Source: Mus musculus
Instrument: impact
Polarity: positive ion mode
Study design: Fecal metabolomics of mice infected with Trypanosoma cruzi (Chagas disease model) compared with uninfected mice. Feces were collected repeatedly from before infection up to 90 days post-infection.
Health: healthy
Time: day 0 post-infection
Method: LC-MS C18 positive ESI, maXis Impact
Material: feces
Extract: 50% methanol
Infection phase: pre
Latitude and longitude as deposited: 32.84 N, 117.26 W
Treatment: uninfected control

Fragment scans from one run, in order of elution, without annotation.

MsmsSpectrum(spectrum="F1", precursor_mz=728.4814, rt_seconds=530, mz=[728.4812,175.1368,117.0957,306.2851,447.2944,505.3411,563.3548,233.1797,447.2583,186.1281,117.0609,108.0916,389.2529,448.2642,621.3892,505.2946,699.4832,99.0874,157.1263,429.2813,331.2105,703.7981], relInt=[1.00,0.09,0.07,0.07,0.06,0.05,0.05,0.05,0.04,0.03,0.03,0.03,0.03,0.03,0.03,0.03,0.03,0.03,0.03,0.03,0.02,0.02])

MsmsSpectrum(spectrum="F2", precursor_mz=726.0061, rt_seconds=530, mz=[117.0946,175.1369,233.1791,722.4979,117.0596,306.2828,157.1259,186.1277,389.2469,722.7883,447.2770,679.4245,699.4781,115.0805,563.3450,87.0498,505.2967,313.1998,621.3841,99.0840,723.1385,157.1057], relInt=[1.00,0.64,0.45,0.36,0.32,0.31,0.29,0.26,0.26,0.26,0.26,0.25,0.24,0.23,0.23,0.22,0.22,0.21,0.20,0.18,0.18,0.18])

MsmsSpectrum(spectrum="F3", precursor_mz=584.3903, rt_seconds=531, mz=[299.1415,582.3709,581.3839,581.7187,300.1449,582.8694,582.0518,505.3390,175.1378,117.0953,447.2969,271.1479,331.2147,377.1831,577.3549,115.0783,582.7192,301.1552,157.1096,87.0484,559.3692,389.2546], relInt=[1.00,0.27,0.25,0.24,0.17,0.16,0.11,0.06,0.06,0.05,0.05,0.03,0.03,0.03,0.03,0.03,0.03,0.03,0.03,0.03,0.03,0.02])

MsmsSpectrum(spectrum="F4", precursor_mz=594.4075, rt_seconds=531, mz=[389.2534,505.3369,117.0967,591.3826,447.3001,175.1323,349.1904,506.3359,563.3760,115.0805,133.0908,87.0499,89.0660,407.2246,331.2142,476.8072,465.2662,592.1337,310.3122,157.1251,233.1748,99.0844], relInt=[1.00,0.80,0.78,0.75,0.64,0.55,0.50,0.42,0.39,0.35,0.35,0.35,0.34,0.34,0.34,0.34,0.33,0.33,0.32,0.29,0.28,0.26])

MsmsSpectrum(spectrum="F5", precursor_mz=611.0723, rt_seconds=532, mz=[611.0659,447.2917,389.2547,117.0962,505.3357,609.0356,393.2054,175.1366,133.0904,563.3843,567.3314,382.2343,177.1162,313.1999,469.2959,87.0489,331.2194,527.3300,509.2944,233.1796,157.1094,411.2460], relInt=[1.00,0.19,0.14,0.13,0.12,0.10,0.09,0.09,0.09,0.08,0.07,0.07,0.07,0.06,0.06,0.06,0.06,0.06,0.06,0.05,0.05,0.05])

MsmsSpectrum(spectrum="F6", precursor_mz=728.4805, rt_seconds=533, mz=[728.4806,117.0966,175.1362,306.2832,233.1800,157.1258,447.2896,389.2170,679.4221,621.3836,157.1064,389.2595,99.0860,673.7720,674.1107,445.2816,505.3300,505.3054,115.0812,703.7844,87.0501,703.4633], relInt=[1.00,0.18,0.13,0.11,0.08,0.08,0.06,0.05,0.05,0.05,0.05,0.05,0.05,0.05,0.04,0.04,0.04,0.04,0.04,0.04,0.03,0.03])

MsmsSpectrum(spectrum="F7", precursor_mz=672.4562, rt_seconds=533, mz=[670.4589,669.4472,133.0906,669.9515,117.0959,175.1374,144.0842,99.0874,233.1790,447.2901,615.0793,87.0498,563.3732,418.2570,672.4510,177.1161,505.3291,115.0802,615.4166,614.7489,477.3005,157.1261], relInt=[1.00,0.39,0.17,0.16,0.14,0.13,0.09,0.09,0.09,0.08,0.08,0.08,0.07,0.07,0.07,0.07,0.06,0.06,0.06,0.06,0.05,0.05])

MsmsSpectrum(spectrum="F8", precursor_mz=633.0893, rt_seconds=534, mz=[631.4024,117.0975,175.1372,103.0451,332.1111,331.1055,630.4080,447.2885,99.0877,133.0912,630.0762,630.7413,631.0668,344.1116,579.3733,389.2507,505.3414,115.0813,563.3819,563.3530,405.2185,371.2401], relInt=[1.00,0.99,0.94,0.84,0.77,0.74,0.73,0.64,0.63,0.57,0.55,0.52,0.52,0.50,0.42,0.41,0.40,0.37,0.37,0.36,0.33,0.32])

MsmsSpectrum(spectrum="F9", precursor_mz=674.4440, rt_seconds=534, mz=[674.4438,670.9547,671.4613,117.0955,671.4253,614.7401,672.7414,672.4152,505.3369,133.0916,447.2886,671.9606,166.0940,563.3704,177.1166,615.0883,233.1792,389.2484,619.4111,671.7465,672.0849,621.4199], relInt=[1.00,0.27,0.22,0.16,0.13,0.10,0.10,0.10,0.10,0.09,0.09,0.09,0.08,0.08,0.07,0.07,0.06,0.06,0.06,0.06,0.05,0.05])

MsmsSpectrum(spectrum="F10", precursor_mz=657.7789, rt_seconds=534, mz=[117.0958,133.0910,175.1369,654.7562,447.2925,89.0652,115.0798,655.0950,600.4055,389.2517,639.4007,233.1780,305.1570,593.3796,623.4056,505.3336,99.0863,157.1281,655.4185,319.1804,535.3466,651.4296], relInt=[1.00,0.62,0.61,0.51,0.50,0.41,0.38,0.35,0.35,0.32,0.28,0.28,0.27,0.27,0.26,0.26,0.25,0.25,0.24,0.23,0.22,0.22])

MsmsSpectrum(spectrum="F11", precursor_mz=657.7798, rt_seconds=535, mz=[117.0966,133.0911,447.2944,389.2539,175.1373,654.7586,233.1782,87.0505,115.0812,505.3319,99.0858,600.3998,579.3774,655.4299,621.4175,463.2903,655.0885,89.0657,477.3076,563.3737,535.3444,435.2555], relInt=[1.00,0.66,0.57,0.48,0.41,0.39,0.36,0.36,0.34,0.34,0.34,0.33,0.31,0.31,0.29,0.29,0.27,0.27,0.26,0.26,0.25,0.24])

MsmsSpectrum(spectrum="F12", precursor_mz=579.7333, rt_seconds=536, mz=[299.1425,447.2960,117.0958,389.2555,313.2003,448.2999,505.3391,429.2865,87.0504,425.2659,305.1585,175.1402,215.1483,331.2102,577.3536,576.7051,133.0879,157.1267,396.2474,563.3749,363.1996,371.2469], relInt=[1.00,0.43,0.37,0.29,0.24,0.20,0.20,0.19,0.19,0.18,0.18,0.17,0.16,0.15,0.15,0.14,0.14,0.14,0.14,0.14,0.13,0.12])

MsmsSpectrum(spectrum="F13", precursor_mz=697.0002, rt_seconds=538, mz=[117.0961,175.1387,447.2955,389.2542,505.3366,115.0803,563.3721,233.1797,679.4650,186.1284,99.0851,621.4228,215.1494,371.2475,622.4291,133.0913,674.1052,695.1044,291.2294,448.3012,313.2017,694.4426], relInt=[1.00,0.66,0.51,0.42,0.41,0.39,0.38,0.35,0.31,0.30,0.27,0.26,0.23,0.20,0.20,0.20,0.19,0.19,0.19,0.18,0.18,0.18])

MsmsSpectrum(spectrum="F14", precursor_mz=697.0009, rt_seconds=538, mz=[117.0967,389.2528,175.1372,447.2913,233.1795,99.0864,505.3344,563.3745,679.4617,331.2118,157.1254,115.0807,506.3395,621.4131,108.0914,186.1288,313.2042,680.4651,693.4534,81.0376,133.0902,291.2192], relInt=[1.00,0.74,0.68,0.67,0.49,0.48,0.44,0.41,0.37,0.37,0.33,0.30,0.25,0.25,0.25,0.23,0.21,0.20,0.20,0.20,0.19,0.18])

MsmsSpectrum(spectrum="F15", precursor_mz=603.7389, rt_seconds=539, mz=[600.7233,601.0638,389.2541,601.3976,447.2941,505.3350,175.1366,117.0963,87.0487,233.1813,563.3755,461.2734,435.2216,103.0449,331.2134,319.1406,255.1644,551.3125,519.3182,371.2443,601.7381,545.3637], relInt=[1.00,0.98,0.74,0.71,0.60,0.59,0.49,0.45,0.38,0.37,0.35,0.35,0.32,0.29,0.29,0.28,0.26,0.25,0.24,0.24,0.22,0.21])

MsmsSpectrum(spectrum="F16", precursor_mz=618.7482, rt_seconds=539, mz=[615.4056,615.7401,616.0766,616.4097,175.1372,117.0942,616.7477,447.2940,389.2543,133.0902,87.0499,233.1764,563.3746,505.3417,103.0428,421.2064,617.0681,541.3340,540.0053,454.2806,509.2976,615.5836], relInt=[1.00,0.86,0.74,0.31,0.23,0.20,0.20,0.18,0.17,0.17,0.11,0.10,0.10,0.10,0.10,0.09,0.08,0.08,0.08,0.08,0.07,0.07])

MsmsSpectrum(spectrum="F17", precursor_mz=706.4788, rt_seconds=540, mz=[117.0962,177.1167,175.1365,133.0903,89.0661,99.0855,349.1857,166.0945,233.1790,447.2902,667.4272,115.0807,649.1000,703.4412,648.7674,703.7876,87.0492,670.4658,699.4342,157.1269,319.1724,697.4387], relInt=[1.00,0.76,0.69,0.65,0.59,0.59,0.48,0.47,0.45,0.44,0.34,0.33,0.32,0.31,0.30,0.30,0.30,0.29,0.28,0.27,0.27,0.27])

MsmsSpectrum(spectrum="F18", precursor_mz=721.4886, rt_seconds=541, mz=[721.4918,117.0965,133.0923,175.1388,177.1178,157.1282,99.0861,718.4733,663.4389,681.4316,233.1785,393.2080,108.0910,663.7759,447.2932,115.0821,664.1021,711.4506,89.0663,144.0825,664.4474,389.2532], relInt=[1.00,0.91,0.74,0.60,0.51,0.36,0.34,0.31,0.30,0.30,0.30,0.27,0.24,0.24,0.23,0.23,0.22,0.21,0.21,0.21,0.21,0.20])

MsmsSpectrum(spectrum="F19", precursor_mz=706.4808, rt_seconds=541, mz=[706.4705,117.0957,133.0905,175.1384,99.0857,115.0803,87.0488,89.0665,233.1800,177.1162,648.7693,703.4555,649.1097,703.7961,313.2012,144.0800,157.1279,681.4415,463.2853,377.2247,670.4556,563.3623], relInt=[1.00,0.98,0.85,0.64,0.57,0.48,0.41,0.37,0.36,0.34,0.33,0.33,0.30,0.30,0.28,0.28,0.27,0.26,0.26,0.26,0.26,0.24])

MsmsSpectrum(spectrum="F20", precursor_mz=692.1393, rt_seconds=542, mz=[117.0965,175.1385,133.0911,233.1780,447.2914,688.7855,157.1271,389.2494,115.0800,87.0499,563.3784,689.4514,89.0649,689.1163,505.3373,506.3390,579.3863,177.1153,684.4240,681.4379,371.2380,144.0826], relInt=[1.00,0.57,0.56,0.40,0.40,0.40,0.39,0.38,0.36,0.35,0.35,0.28,0.28,0.26,0.23,0.23,0.23,0.22,0.21,0.21,0.21,0.20])

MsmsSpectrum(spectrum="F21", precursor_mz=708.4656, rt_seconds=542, mz=[708.4661,706.4639,133.0915,117.0977,648.7726,175.1370,115.0804,705.4419,177.1178,144.0799,649.1086,99.0861,649.4348,87.0499,706.7598,705.7858,391.2347,447.2855,89.0656,157.1272,695.4478,233.1779], relInt=[1.00,0.29,0.17,0.14,0.14,0.11,0.11,0.10,0.09,0.09,0.09,0.07,0.07,0.07,0.07,0.07,0.06,0.06,0.06,0.06,0.06,0.06])

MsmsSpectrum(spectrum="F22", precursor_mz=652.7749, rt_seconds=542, mz=[175.1382,650.4240,186.1275,630.0889,649.7542,117.0962,103.0455,157.1280,650.0906,447.2949,621.4119,417.2628,389.2468,609.3774,449.2761,99.0868,115.0807,388.2440,405.2529,446.2828,649.4479,651.0599], relInt=[1.00,0.92,0.87,0.84,0.83,0.82,0.76,0.72,0.72,0.70,0.56,0.54,0.51,0.49,0.48,0.48,0.47,0.46,0.45,0.45,0.44,0.44])

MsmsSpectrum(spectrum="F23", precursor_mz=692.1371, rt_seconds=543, mz=[117.0962,177.1184,115.0814,175.1379,233.1790,133.0908,447.2946,505.3379,689.1148,99.0856,157.1275,89.0674,377.2221,87.0501,621.4229,435.2606,688.7762,634.4412,688.4403,331.2166,535.3420,683.4261], relInt=[1.00,0.52,0.47,0.42,0.40,0.37,0.35,0.34,0.34,0.33,0.30,0.27,0.27,0.25,0.25,0.23,0.23,0.22,0.21,0.20,0.20,0.19])

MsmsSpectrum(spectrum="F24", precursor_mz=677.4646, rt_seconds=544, mz=[175.1386,117.0962,133.0916,89.0665,177.1172,674.4500,233.1794,115.0819,157.1267,674.1028,505.3366,435.2573,463.2933,389.2524,593.3834,99.0863,619.4165,653.4042,535.3465,623.3977,87.0505,391.2328], relInt=[1.00,0.87,0.64,0.59,0.54,0.52,0.50,0.47,0.40,0.40,0.40,0.40,0.36,0.35,0.33,0.30,0.30,0.29,0.28,0.28,0.28,0.27])

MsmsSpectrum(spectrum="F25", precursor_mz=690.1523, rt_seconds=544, mz=[117.0958,688.4405,133.0905,688.1138,175.1389,389.2523,233.1782,115.0796,89.0651,99.0853,157.1270,687.4221,563.3787,447.2849,505.3263,177.1198,108.0908,634.1025,87.0484,157.1101,419.2597,634.4310], relInt=[1.00,0.60,0.59,0.49,0.47,0.33,0.33,0.32,0.32,0.27,0.27,0.27,0.26,0.26,0.26,0.23,0.21,0.21,0.20,0.20,0.20,0.19])

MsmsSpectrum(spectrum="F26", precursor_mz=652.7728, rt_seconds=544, mz=[649.4219,650.4152,117.0953,649.7597,175.1366,447.2970,505.3349,650.7524,650.0971,630.0773,630.4128,147.0708,87.0486,389.2165,89.0650,331.2154,409.2731,407.1832,639.3596,177.1156,115.0806,563.3865], relInt=[1.00,0.85,0.73,0.71,0.62,0.60,0.52,0.52,0.46,0.40,0.38,0.36,0.35,0.33,0.32,0.31,0.31,0.31,0.31,0.30,0.29,0.29])

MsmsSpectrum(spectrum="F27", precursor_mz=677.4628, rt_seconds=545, mz=[133.0901,117.0965,175.1376,177.1171,505.3300,115.0808,674.4391,449.2762,99.0863,535.3448,89.0662,87.0491,637.4088,567.3304,363.1987,674.7805,447.2890,331.2128,653.4152,563.3771,477.2974,377.2121], relInt=[1.00,0.89,0.74,0.66,0.52,0.50,0.47,0.46,0.45,0.41,0.38,0.36,0.34,0.33,0.33,0.32,0.32,0.31,0.30,0.30,0.29,0.29])

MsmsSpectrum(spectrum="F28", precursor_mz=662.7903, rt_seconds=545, mz=[117.0973,175.1367,659.7656,133.0919,660.0977,233.1792,505.3349,659.4362,87.0492,115.0804,177.1182,447.2860,157.1254,563.3739,637.4127,389.2508,319.1776,313.2015,660.1874,639.3994,660.4318,103.0446], relInt=[1.00,0.61,0.61,0.55,0.40,0.38,0.36,0.34,0.32,0.31,0.31,0.31,0.27,0.27,0.27,0.26,0.22,0.22,0.22,0.21,0.21,0.20])

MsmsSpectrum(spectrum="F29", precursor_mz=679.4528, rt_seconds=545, mz=[679.4505,117.0966,133.0913,677.4131,177.1171,447.2935,87.0499,677.0735,676.4280,477.3034,389.2470,99.0860,175.1400,677.7405,166.0972,505.3317,676.7570,418.2636,563.3883,579.3737,676.1883,157.1263], relInt=[1.00,0.15,0.15,0.15,0.14,0.14,0.13,0.12,0.12,0.11,0.09,0.09,0.09,0.07,0.07,0.07,0.07,0.07,0.07,0.07,0.07,0.07])

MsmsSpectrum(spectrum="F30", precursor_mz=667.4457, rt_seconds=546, mz=[664.4394,664.1055,664.7731,665.1070,665.4376,117.0959,609.4146,609.7490,389.2543,175.1387,447.2896,505.3407,563.3769,664.9328,665.7764,133.0912,87.0491,621.4243,665.9373,663.7518,157.1276,115.0778], relInt=[1.00,0.83,0.64,0.32,0.16,0.11,0.10,0.08,0.07,0.07,0.07,0.06,0.05,0.05,0.05,0.05,0.05,0.04,0.04,0.04,0.04,0.04])

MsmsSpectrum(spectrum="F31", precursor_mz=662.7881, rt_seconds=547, mz=[117.0955,175.1368,133.0906,177.1174,115.0805,659.7609,233.1792,659.4382,99.0862,447.2920,157.1271,89.0667,391.2332,463.2947,87.0506,659.9492,660.1076,389.2464,505.3365,507.3137,435.2581,477.3039], relInt=[1.00,0.76,0.69,0.68,0.56,0.50,0.48,0.48,0.46,0.43,0.42,0.41,0.41,0.41,0.39,0.37,0.35,0.35,0.35,0.35,0.32,0.32])

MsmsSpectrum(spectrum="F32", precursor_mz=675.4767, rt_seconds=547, mz=[117.0965,133.0916,175.1381,99.0866,389.2557,563.3754,505.3374,621.4216,115.0808,673.4332,144.0827,447.2909,103.0442,157.1261,233.1784,89.0652,381.2408,177.1158,672.7413,649.7593,665.4370,419.2641], relInt=[1.00,0.50,0.46,0.40,0.39,0.36,0.33,0.31,0.30,0.29,0.26,0.26,0.25,0.24,0.24,0.24,0.22,0.22,0.21,0.21,0.21,0.21])

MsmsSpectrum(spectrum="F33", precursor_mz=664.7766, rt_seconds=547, mz=[664.7730,117.0963,133.0911,389.2513,175.1360,99.0858,89.0651,447.2915,505.3321,549.3571,115.0807,177.1176,563.3812,579.3771,144.0840,662.0770,313.2039,621.4192,609.4119,609.7489,463.2876,432.2676], relInt=[1.00,0.30,0.23,0.17,0.15,0.15,0.12,0.11,0.11,0.11,0.11,0.10,0.10,0.10,0.10,0.09,0.09,0.09,0.09,0.08,0.08,0.08])

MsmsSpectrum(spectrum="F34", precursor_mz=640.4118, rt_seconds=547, mz=[640.4112,175.1375,87.0499,117.0956,389.2545,447.2924,133.0904,637.6823,363.1626,637.4283,638.3805,115.0808,371.2433,99.0875,89.0637,186.1283,157.1254,638.1922,454.2719,506.3313,203.1329,331.2116], relInt=[1.00,0.19,0.15,0.14,0.12,0.11,0.11,0.09,0.09,0.08,0.08,0.07,0.07,0.07,0.06,0.06,0.06,0.06,0.06,0.06,0.06,0.06])

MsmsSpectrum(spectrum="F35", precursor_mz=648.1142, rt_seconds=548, mz=[117.0965,99.0862,89.0664,175.1364,645.0831,115.0816,447.2921,133.0906,621.4189,505.3324,563.3734,177.1151,645.4348,535.3422,389.2506,644.7468,579.3735,637.4166,233.1783,407.1936,432.2726,157.1263], relInt=[1.00,0.48,0.47,0.46,0.43,0.43,0.40,0.39,0.35,0.34,0.34,0.32,0.29,0.27,0.26,0.25,0.25,0.25,0.24,0.22,0.21,0.20])

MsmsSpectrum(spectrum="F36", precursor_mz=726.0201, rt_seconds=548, mz=[117.0957,175.1375,389.2538,722.8028,447.2934,505.3359,563.3782,679.4595,621.4186,723.1415,233.1782,157.1257,115.0801,186.1308,157.1106,331.2083,87.0508,99.0870,506.3345,313.2027,108.0927,622.4197], relInt=[1.00,0.65,0.60,0.50,0.46,0.44,0.41,0.39,0.39,0.32,0.30,0.30,0.27,0.27,0.26,0.23,0.23,0.21,0.21,0.21,0.20,0.19])

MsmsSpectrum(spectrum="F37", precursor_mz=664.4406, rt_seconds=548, mz=[664.4380,117.0961,505.3351,447.2959,133.0922,389.2492,621.4141,175.1364,233.1777,177.1158,491.3054,609.7515,99.0849,87.0488,609.4136,115.0822,661.4120,437.2370,563.3713,349.1848,662.4058,157.1292], relInt=[1.00,0.15,0.12,0.10,0.08,0.07,0.07,0.07,0.06,0.06,0.06,0.05,0.05,0.05,0.05,0.05,0.05,0.05,0.05,0.05,0.05,0.04])

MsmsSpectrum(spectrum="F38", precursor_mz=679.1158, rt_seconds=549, mz=[679.1175,117.0963,505.3347,677.4120,447.2921,133.0908,389.2551,175.1384,563.3724,542.3379,448.2955,426.2531,621.4131,233.1788,89.0659,313.2007,157.1279,513.3177,87.0510,539.3062,571.3549,177.1163], relInt=[1.00,0.17,0.11,0.10,0.09,0.09,0.08,0.08,0.08,0.07,0.06,0.06,0.06,0.05,0.05,0.05,0.05,0.05,0.05,0.05,0.05,0.05])

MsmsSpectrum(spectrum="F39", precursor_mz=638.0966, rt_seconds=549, mz=[635.0882,634.7509,635.4239,635.7546,117.0967,87.0505,175.1382,133.0901,636.0837,563.3802,447.2974,635.1480,389.2557,233.1790,505.3325,621.4167,99.0873,425.2448,313.1996,177.1158,618.3990,479.2474], relInt=[1.00,0.77,0.52,0.31,0.19,0.16,0.12,0.11,0.11,0.11,0.11,0.09,0.09,0.08,0.07,0.07,0.06,0.06,0.06,0.06,0.06,0.06])

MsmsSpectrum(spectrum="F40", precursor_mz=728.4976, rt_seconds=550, mz=[728.4988,447.2945,117.0957,505.3364,389.2519,175.1376,563.3753,621.4211,679.4607,157.1271,186.1300,233.1788,99.0859,115.0803,313.2025,133.0913,157.1083,89.0648,448.2992,371.2446,177.1189,564.3785], relInt=[1.00,0.10,0.09,0.08,0.07,0.06,0.06,0.05,0.05,0.04,0.04,0.04,0.03,0.03,0.03,0.03,0.03,0.03,0.03,0.03,0.02,0.02])

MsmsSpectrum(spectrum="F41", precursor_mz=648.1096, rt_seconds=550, mz=[175.1370,447.2964,117.0968,389.2540,133.0915,563.3783,505.3318,99.0857,645.0937,621.4154,89.0667,157.1271,644.7559,115.0799,313.2049,233.1802,433.2762,622.4241,177.1156,429.2864,435.2556,371.2431], relInt=[1.00,0.63,0.58,0.50,0.48,0.47,0.46,0.43,0.40,0.40,0.39,0.38,0.34,0.30,0.30,0.27,0.27,0.27,0.26,0.25,0.25,0.24])

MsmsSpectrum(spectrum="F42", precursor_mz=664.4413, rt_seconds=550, mz=[664.4390,447.2934,117.0949,505.3379,389.2522,175.1380,157.1275,133.0914,609.7501,621.4217,404.2412,563.3794,609.4146,437.2361,115.0801,233.1790,87.0491,462.2802,313.2026,611.3616,491.3037,636.4032], relInt=[1.00,0.15,0.14,0.13,0.12,0.12,0.10,0.09,0.08,0.08,0.08,0.07,0.06,0.06,0.06,0.06,0.06,0.05,0.05,0.05,0.05,0.05])

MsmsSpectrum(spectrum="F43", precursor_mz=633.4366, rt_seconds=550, mz=[117.0959,175.1353,563.3771,447.2894,631.9082,133.0913,505.3385,630.4058,177.1170,630.0690,87.0491,233.1780,389.2534,157.1279,115.0812,623.3974,313.1988,361.2238,391.2240,630.7498,497.3157,433.2745], relInt=[1.00,0.93,0.86,0.85,0.83,0.80,0.64,0.61,0.60,0.59,0.55,0.53,0.52,0.51,0.46,0.45,0.44,0.40,0.40,0.40,0.39,0.39])

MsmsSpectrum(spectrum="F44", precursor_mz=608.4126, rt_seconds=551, mz=[605.7330,605.3920,175.1381,447.2943,117.0959,505.3333,606.3967,389.2535,233.1804,333.1544,391.2055,157.1259,563.3876,606.0781,565.3274,468.2965,449.2451,439.2656,507.2735,87.0497,526.8293,448.2931], relInt=[1.00,0.91,0.72,0.70,0.67,0.61,0.58,0.58,0.56,0.55,0.48,0.46,0.41,0.40,0.36,0.33,0.32,0.31,0.31,0.31,0.31,0.29])

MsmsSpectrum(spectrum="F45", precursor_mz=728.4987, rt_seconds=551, mz=[728.4973,117.0959,175.1367,447.2947,389.2523,563.3731,505.3360,621.4199,186.1281,99.0854,133.0914,679.4600,725.4745,157.1245,313.2031,87.0504,726.7866,115.0809,157.1109,233.1782,89.0659,331.2055], relInt=[1.00,0.14,0.09,0.08,0.07,0.07,0.07,0.06,0.05,0.05,0.05,0.04,0.04,0.04,0.04,0.04,0.04,0.04,0.03,0.03,0.03,0.03])

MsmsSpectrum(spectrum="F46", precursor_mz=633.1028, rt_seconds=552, mz=[117.0951,447.2908,389.2512,133.0902,175.1368,87.0497,505.3282,621.4145,563.3755,349.1866,630.0793,89.0651,99.0870,177.1149,331.2146,629.7546,313.2029,103.0438,115.0815,465.2669,630.7504,233.1780], relInt=[1.00,0.78,0.63,0.60,0.55,0.53,0.46,0.42,0.36,0.34,0.34,0.32,0.32,0.30,0.30,0.30,0.28,0.26,0.26,0.26,0.26,0.25])

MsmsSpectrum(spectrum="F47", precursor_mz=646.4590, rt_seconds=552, mz=[644.4207,644.0801,117.0952,389.2549,644.7520,175.1365,563.3807,643.3975,447.2942,505.3332,621.4162,133.0913,393.2102,498.3108,567.3339,643.9160,99.0855,451.2555,643.7198,371.2380,390.2614,607.4009], relInt=[1.00,0.79,0.64,0.64,0.54,0.47,0.47,0.47,0.46,0.46,0.38,0.31,0.25,0.24,0.24,0.22,0.22,0.21,0.21,0.20,0.19,0.19])

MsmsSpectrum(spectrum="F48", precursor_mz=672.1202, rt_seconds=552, mz=[669.4323,669.9324,670.4341,117.0966,133.0907,389.2550,669.0975,649.4296,87.0495,650.0976,233.1781,157.1268,115.0807,103.0426,175.1371,649.7682,669.7656,620.4197,563.3828,447.2932,99.0867,505.3283], relInt=[1.00,0.70,0.42,0.15,0.13,0.13,0.13,0.11,0.10,0.10,0.09,0.09,0.09,0.09,0.08,0.08,0.08,0.07,0.07,0.07,0.07,0.07])

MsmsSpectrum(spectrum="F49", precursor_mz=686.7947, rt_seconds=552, mz=[683.4402,683.9519,684.1240,683.7843,685.2138,684.9602,684.4471,117.0958,99.0858,175.1372,664.1010,157.1263,133.0915,87.0525,685.0982,505.3325,447.2882,684.7659,563.3796,233.1786,664.7762,103.0452], relInt=[1.00,0.85,0.81,0.77,0.70,0.69,0.67,0.50,0.48,0.47,0.45,0.43,0.43,0.42,0.42,0.36,0.33,0.33,0.31,0.31,0.29,0.28])

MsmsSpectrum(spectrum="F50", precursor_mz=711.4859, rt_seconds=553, mz=[117.0967,175.1364,177.1156,133.0908,115.0808,708.1329,99.0862,233.1790,708.4677,157.1277,87.0495,447.2937,667.4232,637.4099,393.2186,89.0644,653.4392,349.1864,708.7888,144.0818,683.4218,621.4060], relInt=[1.00,0.73,0.62,0.60,0.55,0.52,0.46,0.40,0.38,0.36,0.35,0.35,0.34,0.32,0.30,0.29,0.28,0.26,0.26,0.26,0.25,0.25])

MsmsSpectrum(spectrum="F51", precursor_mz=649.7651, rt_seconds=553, mz=[649.7640,505.3360,389.2535,447.2951,117.0974,175.1378,563.3767,625.3803,133.0905,393.2103,233.1794,371.2415,157.1268,157.1080,527.3298,313.2031,99.0853,621.4226,451.2555,411.2493,87.0499,440.2650], relInt=[1.00,0.17,0.14,0.14,0.13,0.11,0.10,0.09,0.08,0.08,0.08,0.08,0.07,0.07,0.07,0.06,0.06,0.06,0.06,0.06,0.05,0.05])

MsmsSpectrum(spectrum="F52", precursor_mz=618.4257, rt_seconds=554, mz=[447.2964,117.0956,175.1384,389.2518,563.3755,615.7457,505.3334,615.4108,99.0844,133.0901,363.2008,108.0913,425.2644,87.0488,454.2831,483.3059,331.2104,537.3239,157.1235,177.1185,377.2180,435.2591], relInt=[1.00,0.88,0.73,0.73,0.71,0.66,0.59,0.58,0.40,0.39,0.38,0.36,0.36,0.35,0.34,0.34,0.34,0.34,0.32,0.32,0.31,0.30])

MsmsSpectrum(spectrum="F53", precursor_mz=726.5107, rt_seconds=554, mz=[117.0968,175.1381,389.2532,505.3326,133.0909,447.2948,563.3710,115.0806,233.1763,99.0858,621.4206,313.2024,679.4588,723.4866,157.1099,87.0495,177.1171,668.4555,157.1256,371.2347,166.0944,144.0813], relInt=[1.00,0.76,0.58,0.58,0.55,0.50,0.49,0.48,0.44,0.41,0.36,0.36,0.31,0.30,0.28,0.27,0.27,0.26,0.24,0.24,0.23,0.21])

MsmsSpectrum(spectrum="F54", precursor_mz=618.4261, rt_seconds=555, mz=[117.0965,505.3393,447.2916,389.2543,175.1361,615.0659,563.3760,133.0908,363.2052,367.2200,99.0856,331.2086,615.4050,89.0666,305.1599,396.2496,595.3696,313.2041,454.2836,233.1824,616.0698,483.3046], relInt=[1.00,1.00,0.79,0.73,0.50,0.46,0.45,0.43,0.41,0.36,0.35,0.33,0.33,0.32,0.32,0.31,0.30,0.29,0.29,0.28,0.28,0.27])

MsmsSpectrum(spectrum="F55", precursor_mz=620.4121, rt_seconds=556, mz=[620.4121,389.2553,447.2964,505.3376,117.0957,425.2637,313.1982,363.2033,396.2437,563.3784,89.0652,175.1392,421.2452,305.1617,541.3491,331.2123,595.3624,133.0930,445.2771,537.3237,448.2917,371.2431], relInt=[1.00,0.14,0.11,0.10,0.09,0.08,0.08,0.06,0.06,0.06,0.06,0.06,0.05,0.05,0.05,0.05,0.05,0.05,0.05,0.04,0.04,0.04])

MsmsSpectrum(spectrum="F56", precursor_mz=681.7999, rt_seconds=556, mz=[117.0964,133.0904,679.4473,175.1371,99.0862,233.1779,678.7778,679.9368,679.1176,505.3337,177.1158,609.3800,157.1264,405.2505,563.3759,115.0801,447.2905,579.3649,389.2526,651.4277,377.2178,87.0494], relInt=[1.00,0.89,0.76,0.64,0.59,0.57,0.49,0.47,0.45,0.41,0.39,0.35,0.35,0.35,0.34,0.33,0.32,0.31,0.29,0.28,0.28,0.28])

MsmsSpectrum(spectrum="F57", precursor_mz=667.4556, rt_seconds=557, mz=[87.0496,664.4448,664.1071,117.0953,664.7740,133.0895,175.1372,89.0652,233.1776,447.2889,389.2547,405.2466,115.0781,449.2712,463.2908,563.3755,407.1917,609.3784,665.4384,665.1132,505.3370,535.3416], relInt=[1.00,0.71,0.71,0.65,0.48,0.44,0.37,0.34,0.32,0.27,0.25,0.22,0.22,0.21,0.21,0.20,0.19,0.19,0.18,0.18,0.17,0.17])

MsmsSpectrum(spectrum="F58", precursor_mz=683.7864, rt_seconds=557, mz=[683.7858,117.0961,175.1365,133.0899,89.0641,680.7599,628.7623,389.2544,629.0959,177.1169,447.2872,391.2335,505.3325,115.0814,99.0865,87.0496,157.1277,563.3738,405.2498,579.3724,432.2672,535.3522], relInt=[1.00,0.13,0.11,0.07,0.07,0.06,0.06,0.05,0.05,0.05,0.05,0.05,0.05,0.05,0.05,0.05,0.04,0.04,0.04,0.04,0.04,0.04])

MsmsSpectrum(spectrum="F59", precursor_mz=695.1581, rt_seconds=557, mz=[693.1174,692.7858,117.0955,693.4587,175.1383,133.0903,447.2917,389.2542,505.3310,233.1788,89.0661,115.0799,621.4221,177.1168,563.3707,410.2596,87.0504,157.1277,679.4575,455.2787,593.3809,691.7611], relInt=[1.00,0.86,0.72,0.72,0.70,0.60,0.56,0.54,0.40,0.39,0.38,0.32,0.32,0.31,0.31,0.31,0.29,0.29,0.27,0.26,0.25,0.24])

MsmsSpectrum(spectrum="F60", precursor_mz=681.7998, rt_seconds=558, mz=[117.0962,133.0909,679.4556,175.1378,89.0651,678.7778,99.0868,389.2533,177.1166,157.1272,447.2913,679.1124,678.4455,505.3354,651.4302,563.3745,87.0495,667.4213,621.4153,191.1328,115.0796,433.2795], relInt=[1.00,0.76,0.76,0.70,0.59,0.52,0.46,0.42,0.42,0.41,0.41,0.38,0.36,0.34,0.34,0.33,0.33,0.32,0.32,0.30,0.30,0.29])

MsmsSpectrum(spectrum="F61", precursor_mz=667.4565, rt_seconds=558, mz=[133.0905,664.4334,117.0967,175.1388,87.0505,233.1792,99.0868,664.1031,535.3475,115.0799,447.2923,157.1254,505.3359,665.1124,637.4136,621.4108,665.4229,177.1176,609.3831,563.3540,331.2087,89.0641], relInt=[1.00,0.99,0.97,0.95,0.74,0.63,0.57,0.51,0.45,0.44,0.43,0.41,0.41,0.37,0.37,0.36,0.34,0.33,0.32,0.30,0.29,0.29])

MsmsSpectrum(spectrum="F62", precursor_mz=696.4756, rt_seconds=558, mz=[693.1136,117.0961,693.4543,389.2507,447.2982,693.7849,133.0903,233.1771,175.1364,563.3781,505.3357,694.1191,99.0848,621.4191,696.4700,177.1171,157.1276,331.2128,655.3915,692.7895,87.0489,144.0822], relInt=[1.00,0.68,0.64,0.47,0.40,0.38,0.35,0.32,0.32,0.31,0.30,0.28,0.26,0.25,0.25,0.22,0.22,0.19,0.19,0.18,0.17,0.17])

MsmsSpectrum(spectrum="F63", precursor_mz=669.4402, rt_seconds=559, mz=[669.4403,87.0508,666.4228,447.2926,133.0906,117.0982,666.0921,175.1365,157.1261,389.2502,177.1161,419.2611,621.4209,99.0866,667.4133,505.3318,637.4101,405.2502,233.1770,363.2011,446.2852,389.2259], relInt=[1.00,0.12,0.11,0.10,0.10,0.09,0.09,0.08,0.07,0.07,0.07,0.07,0.07,0.06,0.06,0.05,0.05,0.05,0.05,0.05,0.05,0.05])
